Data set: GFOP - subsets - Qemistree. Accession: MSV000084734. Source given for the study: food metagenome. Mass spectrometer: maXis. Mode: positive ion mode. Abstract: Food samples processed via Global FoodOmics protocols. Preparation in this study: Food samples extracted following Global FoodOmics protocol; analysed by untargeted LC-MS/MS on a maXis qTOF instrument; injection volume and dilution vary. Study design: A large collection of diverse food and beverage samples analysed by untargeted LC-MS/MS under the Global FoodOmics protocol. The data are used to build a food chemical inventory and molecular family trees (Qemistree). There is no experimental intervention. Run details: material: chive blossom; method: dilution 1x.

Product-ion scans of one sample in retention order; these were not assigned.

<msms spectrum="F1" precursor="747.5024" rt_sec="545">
<mz_values>575.503 576.507 148.997 621.486 747.494 573.488 745.465 744.464 195.003 577.507 574.496 263.233 337.268 603.533 573.441 313.273 624.479 599.509</mz_values>
<intensity_values>100 49 36 21 21 20 19 16 11 9 9 8 7 6 6 5 5 5</intensity_values>
</msms>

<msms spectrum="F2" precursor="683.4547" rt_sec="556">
<mz_values>683.450 317.206 373.233 389.228 333.203 374.236 334.208 561.500 318.215 575.509 365.137 558.430 681.422</mz_values>
<intensity_values>100 11 11 8 8 4 3 2 2 2 2 2 1</intensity_values>
</msms>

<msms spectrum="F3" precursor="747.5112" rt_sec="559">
<mz_values>575.502 576.509 148.997 573.489 621.485 577.509 313.273 745.478 744.467 574.484 239.235 599.502 263.234 337.274 603.542 137.134 619.470 314.278</mz_values>
<intensity_values>100 53 35 18 17 15 14 13 9 9 8 7 7 6 6 6 5 5</intensity_values>
</msms>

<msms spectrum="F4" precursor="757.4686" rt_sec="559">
<mz_values>613.447 277.180 184.073 614.453 137.061 573.488 249.182 278.183 615.452 337.276 351.217 185.075 631.457 574.491 295.189 231.173 183.042 755.457</mz_values>
<intensity_values>100 96 83 47 23 19 17 17 15 12 12 10 10 7 7 7 6 5</intensity_values>
</msms>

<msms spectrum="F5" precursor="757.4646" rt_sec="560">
<mz_values>277.181 613.448 184.074 614.451 137.060 249.185 278.183 573.486 231.175 351.217 337.273 631.461 574.496 295.193 615.451 631.568 183.043 632.568</mz_values>
<intensity_values>100 95 87 39 34 24 23 16 14 12 11 10 8 7 7 6 6 6</intensity_values>
</msms>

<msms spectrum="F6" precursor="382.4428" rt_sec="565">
<mz_values>382.439 161.134</mz_values>
<intensity_values>100 7</intensity_values>
</msms>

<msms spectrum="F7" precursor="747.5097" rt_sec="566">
<mz_values>575.503 576.506 148.997 573.485 621.485 263.239 745.480 744.462 313.274 95.086 577.509 109.103 337.273 622.484 603.534 574.489 239.236 623.491</mz_values>
<intensity_values>100 43 24 16 16 12 9 8 8 7 7 6 6 6 5 5 4 4</intensity_values>
</msms>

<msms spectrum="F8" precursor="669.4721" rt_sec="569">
<mz_values>669.471 541.386 667.395 317.208 542.391 373.233 543.391 148.996 575.501 318.216 375.252 387.158 573.494 559.408 319.225 95.085 531.400 544.410</mz_values>
<intensity_values>100 40 31 15 14 10 6 6 5 5 4 4 4 4 3 3 3 3</intensity_values>
</msms>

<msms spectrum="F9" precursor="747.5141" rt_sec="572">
<mz_values>575.503 576.510 148.997 621.485 745.473 573.490 599.503 577.510 622.487 313.276 109.103 337.270 239.237 744.470 619.467 623.490 603.534 263.236</mz_values>
<intensity_values>100 52 39 21 14 11 11 11 11 10 10 9 9 8 7 6 6 6</intensity_values>
</msms>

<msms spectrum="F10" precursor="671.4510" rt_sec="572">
<mz_values>671.449 335.184 669.470 391.211 336.188 317.208 575.505 668.415 543.406 571.478 573.496 669.373 373.234 542.390 392.214 318.214 337.273 547.392</mz_values>
<intensity_values>100 24 16 9 5 4 3 2 2 2 2 2 2 2 2 1 1 1</intensity_values>
</msms>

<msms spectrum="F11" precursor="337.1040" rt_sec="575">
<mz_values>298.310 337.105 299.318 256.260</mz_values>
<intensity_values>100 25 13 5</intensity_values>
</msms>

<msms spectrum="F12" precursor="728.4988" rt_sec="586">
<mz_values>599.504 728.496 600.508 337.106 601.513 183.042 603.530 263.239 337.272 277.177 605.546 293.210 338.107 148.997 123.117 109.102 589.442 629.474</mz_values>
<intensity_values>100 65 49 29 15 11 8 8 7 7 7 7 6 6 6 5 5 5</intensity_values>
</msms>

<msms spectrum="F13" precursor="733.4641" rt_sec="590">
<mz_values>277.180 589.446 590.451 137.059 249.184 313.273 278.182 148.998 351.217 605.550 183.043 591.451 587.500 607.464 295.191 609.482 203.181 111.044</mz_values>
<intensity_values>100 84 51 32 18 13 12 11 10 10 9 9 9 8 8 7 5 5</intensity_values>
</msms>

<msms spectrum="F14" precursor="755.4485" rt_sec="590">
<mz_values>184.073 629.438 755.449 630.445 573.485 631.562 185.077 627.464 574.491 631.450 647.446 277.179 335.182 261.222 317.172 613.489 313.271 373.203</mz_values>
<intensity_values>100 60 56 21 17 11 8 7 6 6 6 6 4 4 4 3 3 3</intensity_values>
</msms>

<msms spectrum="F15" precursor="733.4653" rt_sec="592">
<mz_values>277.180 589.448 590.448 137.059 278.181 249.184 313.273 148.998 231.177 351.219 587.507 605.549 591.450 295.190 609.491 607.458 183.040 606.551</mz_values>
<intensity_values>100 95 40 21 21 20 12 12 11 11 10 10 10 8 8 8 6 5</intensity_values>
</msms>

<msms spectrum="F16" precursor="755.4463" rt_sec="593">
<mz_values>184.073 755.448 629.437 573.488 630.441 277.183 627.462 631.455 631.571 574.494 185.074 585.414 149.001 249.148 628.472 711.376 613.492 632.574</mz_values>
<intensity_values>100 40 29 17 17 9 9 9 8 5 5 5 4 4 4 4 4 4</intensity_values>
</msms>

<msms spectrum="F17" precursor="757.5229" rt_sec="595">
<mz_values>184.073 757.518 755.452 573.487 629.440 585.414 277.180 249.145 574.489 631.561 630.444 741.436 148.996 615.451 267.157 185.079 631.470 575.507</mz_values>
<intensity_values>100 66 33 21 18 11 10 10 9 8 7 6 6 6 6 6 5 4</intensity_values>
</msms>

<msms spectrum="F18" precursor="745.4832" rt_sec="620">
<mz_values>148.997 745.476 619.468 575.504 620.472 621.485 601.519 597.487 195.002 599.504 576.507 571.471 467.252 465.234 598.495 623.501 743.459 167.006</mz_values>
<intensity_values>100 99 52 31 24 23 22 20 19 18 17 15 13 12 11 11 11 9</intensity_values>
</msms>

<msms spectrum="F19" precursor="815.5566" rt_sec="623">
<mz_values>815.559 686.615 575.507 687.620 337.107 685.624 745.478 183.043 576.512 631.561 563.375 447.293 813.520 389.255 117.090 175.130 263.236 335.271</mz_values>
<intensity_values>100 15 11 7 6 6 5 5 5 4 4 4 4 4 4 3 3 3</intensity_values>
</msms>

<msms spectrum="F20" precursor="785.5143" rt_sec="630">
<mz_values>785.511 597.489 184.073 575.501 601.516 598.490 659.597 599.499 602.523 657.580 263.235 576.507 660.596 183.041 763.007 658.590 87.045 337.277</mz_values>
<intensity_values>100 26 22 20 17 14 11 10 10 8 6 6 6 5 5 4 4 4</intensity_values>
</msms>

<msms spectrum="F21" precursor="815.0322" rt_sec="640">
<mz_values>815.038 685.614 686.617 575.503 687.624 576.504 425.400 792.033 707.465 533.331 765.489 792.538 200.120 417.245 708.458 745.461 475.296 591.372</mz_values>
<intensity_values>100 13 9 6 5 5 4 4 4 4 4 4 3 3 3 3 2 2</intensity_values>
</msms>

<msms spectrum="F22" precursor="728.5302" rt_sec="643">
<mz_values>601.519 602.524 599.497 725.501 148.997 600.504 603.532 337.273 183.040 263.235 339.289 598.487 577.507 726.510 265.255 605.548 135.116 95.087</mz_values>
<intensity_values>100 46 40 23 21 17 14 11 11 10 10 9 8 7 7 7 5 5</intensity_values>
</msms>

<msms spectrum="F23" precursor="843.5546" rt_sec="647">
<mz_values>843.555 475.285 591.371 841.572 649.413 417.246 533.329 87.045 575.505 765.495 597.486 841.067 707.451 476.305 157.119 766.519 124.083 229.147</mz_values>
<intensity_values>100 4 4 4 4 4 4 3 3 3 3 2 2 2 2 2 2 2</intensity_values>
</msms>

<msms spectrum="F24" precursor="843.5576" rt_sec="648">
<mz_values>843.554 591.371 475.284 575.501 707.454 417.246 533.328 841.569 765.496 649.418 534.332 261.169 597.484 124.085 200.121 821.034 820.551 598.503</mz_values>
<intensity_values>100 5 4 4 3 3 3 3 2 2 2 2 2 2 2 2 2 2</intensity_values>
</msms>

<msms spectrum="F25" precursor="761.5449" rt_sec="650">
<mz_values>575.504 576.506 573.489 577.514 574.491 183.042 759.452 633.451 339.161 263.236 313.275 239.242 337.275 617.481 123.118 337.169 137.132</mz_values>
<intensity_values>100 39 11 10 5 5 5 5 4 4 4 4 4 3 3 2 2</intensity_values>
</msms>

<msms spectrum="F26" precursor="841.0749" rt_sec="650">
<mz_values>475.289 575.501 765.492 417.253 337.277 591.374 335.249 707.454 599.501 533.329 87.044 339.289 347.175 775.541 597.487 338.173 841.082 821.055</mz_values>
<intensity_values>100 89 84 81 80 78 73 72 65 61 59 58 58 55 54 53 51 49</intensity_values>
</msms>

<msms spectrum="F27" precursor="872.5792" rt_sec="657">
<mz_values>872.577 707.452 591.371 593.270 533.327 649.413 417.245 475.283 870.100 870.601 765.514 823.528 341.190 592.381 359.212 87.040 203.128 594.277</mz_values>
<intensity_values>100 5 5 5 4 4 4 4 3 3 2 2 2 2 2 2 2 2</intensity_values>
</msms>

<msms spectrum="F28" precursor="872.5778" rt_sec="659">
<mz_values>872.576 593.277 591.371 475.285 533.327 200.122 765.493 534.338 417.246 823.547 707.449 870.108 685.620 870.599 850.072 87.046 203.127 594.277</mz_values>
<intensity_values>100 5 4 4 3 3 3 3 2 2 2 2 2 2 2 2 2 2</intensity_values>
</msms>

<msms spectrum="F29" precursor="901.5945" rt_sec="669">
<mz_values>901.597 765.493 649.417 417.246 533.335 591.366 707.451 823.539 475.285 881.569 87.045 766.507 200.121 899.604 708.457 203.127 229.143 650.416</mz_values>
<intensity_values>100 6 6 5 5 5 4 4 4 3 3 3 3 3 3 3 2 2</intensity_values>
</msms>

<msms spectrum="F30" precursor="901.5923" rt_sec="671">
<mz_values>901.597 707.454 533.333 417.241 879.589 823.533 475.286</mz_values>
<intensity_values>100 5 4 4 3 3 3</intensity_values>
</msms>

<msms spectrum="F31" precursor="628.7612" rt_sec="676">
<mz_values>628.758 447.289 625.380</mz_values>
<intensity_values>100 7 5</intensity_values>
</msms>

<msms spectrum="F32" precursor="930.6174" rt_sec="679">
<mz_values>930.616 475.294 765.488 928.634 707.458 591.376 649.416 200.122 229.144 533.330 417.251 928.136 823.534 157.123 359.205 87.045 708.467 908.606</mz_values>
<intensity_values>100 6 4 4 4 4 3 3 3 3 3 3 2 2 2 2 2 2</intensity_values>
</msms>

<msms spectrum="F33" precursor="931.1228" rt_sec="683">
<mz_values>931.119 707.464 928.651 823.536 929.134 765.497</mz_values>
<intensity_values>100 4 4 3 3 3</intensity_values>
</msms>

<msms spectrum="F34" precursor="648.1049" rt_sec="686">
<mz_values>648.106 337.104 338.110 645.412</mz_values>
<intensity_values>100 63 9 6</intensity_values>
</msms>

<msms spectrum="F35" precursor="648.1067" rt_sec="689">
<mz_values>648.105 337.105 632.414 438.276 338.112 423.268 496.833</mz_values>
<intensity_values>100 28 6 3 3 3 3</intensity_values>
</msms>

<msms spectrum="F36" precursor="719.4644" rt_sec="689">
<mz_values>148.997 597.486 575.504 593.457 719.463 576.505 598.492 595.471 467.253 167.006 594.457 443.256 596.469 571.471 573.492 313.272 263.235 615.498</mz_values>
<intensity_values>100 69 58 21 17 15 12 12 11 10 6 5 5 5 5 4 3 3</intensity_values>
</msms>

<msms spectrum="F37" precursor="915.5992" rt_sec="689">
<mz_values>591.260 915.602 592.264 637.299 869.554 745.474 577.283 870.557 638.295 559.228 636.293 871.563 746.477 531.228 578.275 749.501 593.275 747.486</mz_values>
<intensity_values>100 46 44 34 21 20 19 15 11 11 11 9 9 7 6 6 6 5</intensity_values>
</msms>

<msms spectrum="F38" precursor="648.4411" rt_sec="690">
<mz_values>648.440 337.105 632.426 632.087 380.243 338.111 447.292 438.290 506.336 496.822 409.267 475.286 452.284 313.195</mz_values>
<intensity_values>100 41 5 5 4 3 3 2 2 2 2 2 2 2</intensity_values>
</msms>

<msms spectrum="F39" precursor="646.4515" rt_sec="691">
<mz_values>337.104 632.425 409.263 157.102 632.078 632.758 117.093</mz_values>
<intensity_values>100 32 27 27 27 24 19</intensity_values>
</msms>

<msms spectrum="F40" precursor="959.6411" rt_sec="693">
<mz_values>959.641 649.413 475.290 707.456 203.128 591.377 765.496 957.658 823.541 881.588 957.136 936.657 533.329 175.133</mz_values>
<intensity_values>100 4 4 4 4 3 3 3 3 3 3 3 3 3</intensity_values>
</msms>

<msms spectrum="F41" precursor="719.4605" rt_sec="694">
<mz_values>148.997 597.485 575.504 719.461 576.506 598.486 593.453 595.468 167.009 467.254 594.461 573.486 263.237 443.252 123.115 596.470 615.506 571.477</mz_values>
<intensity_values>100 66 64 19 18 13 13 13 12 10 9 9 5 5 4 4 3 3</intensity_values>
</msms>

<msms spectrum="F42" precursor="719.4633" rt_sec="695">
<mz_values>148.997 597.488 575.503 576.505 595.469 719.459 593.460 598.489 467.253 167.007 239.237 573.487 594.459 123.117 443.250 263.236 571.478 596.467</mz_values>
<intensity_values>100 55 46 15 13 12 12 11 7 7 6 6 5 5 4 4 4 4</intensity_values>
</msms>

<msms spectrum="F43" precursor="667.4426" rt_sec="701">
<mz_values>667.440 651.433 475.285 651.767 646.932 652.100 389.254 652.420 409.760 452.286 533.337</mz_values>
<intensity_values>100 8 6 5 5 5 4 4 4 4 4</intensity_values>
</msms>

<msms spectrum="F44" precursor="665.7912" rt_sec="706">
<mz_values>651.771 525.344 621.428 651.438 438.290 652.106 663.471 157.104</mz_values>
<intensity_values>100 74 71 71 65 55 54 49</intensity_values>
</msms>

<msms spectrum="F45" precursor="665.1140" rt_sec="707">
<mz_values>495.261 551.328 496.827 651.760 452.282 475.293 447.295 621.420</mz_values>
<intensity_values>100 93 92 75 68 66 65 65</intensity_values>
</msms>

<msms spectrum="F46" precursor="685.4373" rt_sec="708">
<mz_values>685.436</mz_values>
<intensity_values>100</intensity_values>
</msms>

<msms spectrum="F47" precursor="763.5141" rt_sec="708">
<mz_values>101.071 635.465 761.479 636.473 102.075 575.498 576.509 277.179 589.440 148.998 637.478 760.456 745.469 590.456 619.468 467.249 99.089</mz_values>
<intensity_values>100 28 24 12 10 10 7 7 6 5 5 4 4 3 3 3 3</intensity_values>
</msms>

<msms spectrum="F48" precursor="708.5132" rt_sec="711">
<mz_values>607.393 663.454 551.328 495.264 608.392 664.462 552.331 496.269 665.463 609.396 705.454 553.333 439.204 705.791 497.273 440.208 687.479 706.449</mz_values>
<intensity_values>100 82 77 71 50 34 30 21 9 9 9 8 7 6 6 5 5 4</intensity_values>
</msms>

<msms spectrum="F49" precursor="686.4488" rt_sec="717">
<mz_values>686.450 670.787 671.119 394.249 683.410 671.781 475.289 417.246 389.265 684.377 683.482</mz_values>
<intensity_values>100 8 6 4 4 4 4 4 3 3 3</intensity_values>
</msms>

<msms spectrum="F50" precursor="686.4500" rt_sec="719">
<mz_values>686.452 423.270 671.120 670.780 533.330 683.432 394.236 649.412 117.091</mz_values>
<intensity_values>100 6 5 4 4 3 3 3 3</intensity_values>
</msms>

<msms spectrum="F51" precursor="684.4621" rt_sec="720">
<mz_values>671.117 670.794 681.410 423.261 591.366 615.495 533.329 671.791 671.450 481.302 117.094</mz_values>
<intensity_values>100 65 60 52 52 51 48 46 44 40 37</intensity_values>
</msms>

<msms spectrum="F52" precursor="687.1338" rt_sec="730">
<mz_values>687.133 616.500 615.498</mz_values>
<intensity_values>100 12 11</intensity_values>
</msms>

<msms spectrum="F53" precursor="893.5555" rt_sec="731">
<mz_values>539.241 540.244 893.555 615.257 616.260 541.248 583.229 614.250 617.265</mz_values>
<intensity_values>100 33 32 25 11 8 4 4 3</intensity_values>
</msms>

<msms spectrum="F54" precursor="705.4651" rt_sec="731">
<mz_values>705.464 576.510 575.500 641.504 137.131</mz_values>
<intensity_values>100 40 9 8 7</intensity_values>
</msms>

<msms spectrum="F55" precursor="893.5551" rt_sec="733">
<mz_values>539.242 893.554 540.244 615.257 616.262 541.245 614.249 583.231 617.264</mz_values>
<intensity_values>100 42 33 31 11 6 3 3 3</intensity_values>
</msms>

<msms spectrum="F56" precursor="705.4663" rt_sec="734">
<mz_values>705.462 576.507 575.497 481.309 365.135 690.463 690.137 690.798</mz_values>
<intensity_values>100 22 7 6 6 6 5 5</intensity_values>
</msms>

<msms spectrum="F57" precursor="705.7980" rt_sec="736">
<mz_values>705.799 576.501 577.517 690.456 690.785 365.139 690.128 510.326 591.373 417.250</mz_values>
<intensity_values>100 15 10 9 7 6 5 4 4 4</intensity_values>
</msms>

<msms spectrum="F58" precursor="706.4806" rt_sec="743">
<mz_values>706.483 365.143 577.521 597.496</mz_values>
<intensity_values>100 10 5 4</intensity_values>
</msms>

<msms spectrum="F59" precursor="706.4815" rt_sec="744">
<mz_values>706.481 365.138 577.505 117.089 575.506 576.509</mz_values>
<intensity_values>100 8 7 4 4 3</intensity_values>
</msms>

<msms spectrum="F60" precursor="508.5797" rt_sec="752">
<mz_values>508.581 506.559</mz_values>
<intensity_values>100 5</intensity_values>
</msms>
